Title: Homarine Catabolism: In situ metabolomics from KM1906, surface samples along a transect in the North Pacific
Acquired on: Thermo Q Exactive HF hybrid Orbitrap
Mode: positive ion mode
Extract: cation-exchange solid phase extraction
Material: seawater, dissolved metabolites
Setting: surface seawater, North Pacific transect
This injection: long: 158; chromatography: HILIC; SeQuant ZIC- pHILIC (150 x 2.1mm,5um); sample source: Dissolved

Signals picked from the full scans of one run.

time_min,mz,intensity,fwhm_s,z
18.36,430.783,2.4e4,11,-
18.36,415.877,2.1e4,9,-
18.36,227.275,1.9e4,17,-
18.36,387.913,1.8e4,11,-
18.36,157.123,1.7e4,37,-
18.37,408.801,4.4e4,11,-
18.37,156.991,3.1e4,8,-
18.37,442.815,2.5e4,9,-
18.37,261.144,2.0e4,20,-
18.37,362.929,1.6e4,44,-
18.37,125.108,1.6e4,32,-
18.39,77.039,5.0e4,35,-
18.39,136.076,2.0e4,22,-
18.39,380.899,1.5e4,19,-
18.39,195.138,1.4e4,17,-
18.40,125.082,2.1e4,88,-
18.40,438.844,1.8e4,8,-
18.40,173.081,1.4e4,22,-
18.40,280.163,1.4e4,31,-
18.42,200.968,2.2e4,68,-
18.42,128.082,1.5e4,39,-
18.44,153.128,1.5e4,13,-
18.44,213.278,1.5e4,22,-
18.45,104.108,1.6e4,27,-
18.48,184.889,1.5e4,8,-
18.51,182.165,1.9e4,20,-
18.51,380.900,1.7e4,7,-
18.51,102.034,1.7e4,20,-
18.51,212.212,1.5e4,7,-
18.53,193.002,2.3e4,44,-
18.53,265.178,2.0e4,44,-
18.54,109.065,2.3e4,131,-
18.54,127.087,1.8e4,65,-
18.54,421.873,1.7e4,20,-
18.54,480.860,1.5e4,7,-
18.56,404.859,1.6e4,20,-
18.58,78.956,3.8e4,74,-
18.59,474.894,5.3e4,169,-
18.59,395.920,3.6e4,132,-
18.59,124.041,2.0e4,21,-
18.59,189.114,1.6e4,21,-
18.59,138.092,1.5e4,12,-
18.61,397.916,3.3e4,114,-
18.61,184.920,1.8e4,21,-
18.61,108.056,1.6e4,25,-
18.61,316.189,1.6e4,24,-
18.61,150.092,1.5e4,20,-
18.62,479.863,2.6e4,96,-
18.62,334.090,2.2e4,95,-
18.62,182.027,1.5e4,21,-
18.62,128.144,1.4e4,7,-
18.62,124.004,1.4e4,7,-
18.64,232.114,1.5e4,53,-
18.64,166.050,1.5e4,29,-
18.65,379.902,1.6e4,17,-
18.67,294.973,1.5e4,8,-
18.68,298.903,1.9e4,37,-
18.68,362.848,1.7e4,14,-
18.68,233.123,1.4e4,6,-
18.72,101.035,1.7e4,66,-
18.72,323.910,1.7e4,14,-
18.72,266.915,1.6e4,15,-
18.73,240.143,1.7e4,21,-
18.75,142.939,3.1e4,160,-
18.75,151.097,1.7e4,28,-
18.75,111.040,1.5e4,6,-
18.76,475.894,1.9e4,89,-
18.76,261.121,1.8e4,87,-
18.76,239.932,1.7e4,19,-
18.78,175.119,2.3e4,32,-
18.78,421.874,1.4e4,13,-
18.79,202.144,1.6e4,21,-
18.79,381.881,1.6e4,32,-
18.79,447.348,1.5e4,27,-
18.81,537.167,1.5e4,16,-
18.81,212.212,1.4e4,21,-
18.84,218.896,1.8e4,44,-
18.84,123.081,1.7e4,37,-
18.84,117.066,1.5e4,8,-
18.89,473.898,1.7e4,52,-
18.89,480.860,1.6e4,18,-
18.89,209.154,1.5e4,75,-
18.89,375.888,1.5e4,8,-
18.90,210.930,1.6e4,43,-
18.92,63.064,1.6e4,16,-
18.92,274.937,1.6e4,7,-
18.95,137.082,2.8e4,102,-
18.95,82.014,1.5e4,8,-
18.95,195.122,1.4e4,95,-
18.98,457.880,2.6e4,81,-
18.98,212.165,1.9e4,73,-
18.98,506.853,1.6e4,13,-
18.98,249.185,1.4e4,53,-
19.00,77.039,4.2e4,18,-
19.00,124.041,1.7e4,12,-
19.00,130.958,1.7e4,21,-
19.01,227.273,1.7e4,27,-
19.03,156.077,1.6e4,21,-
19.04,60.058,1.7e4,42,-
19.06,230.175,2.1e4,62,-
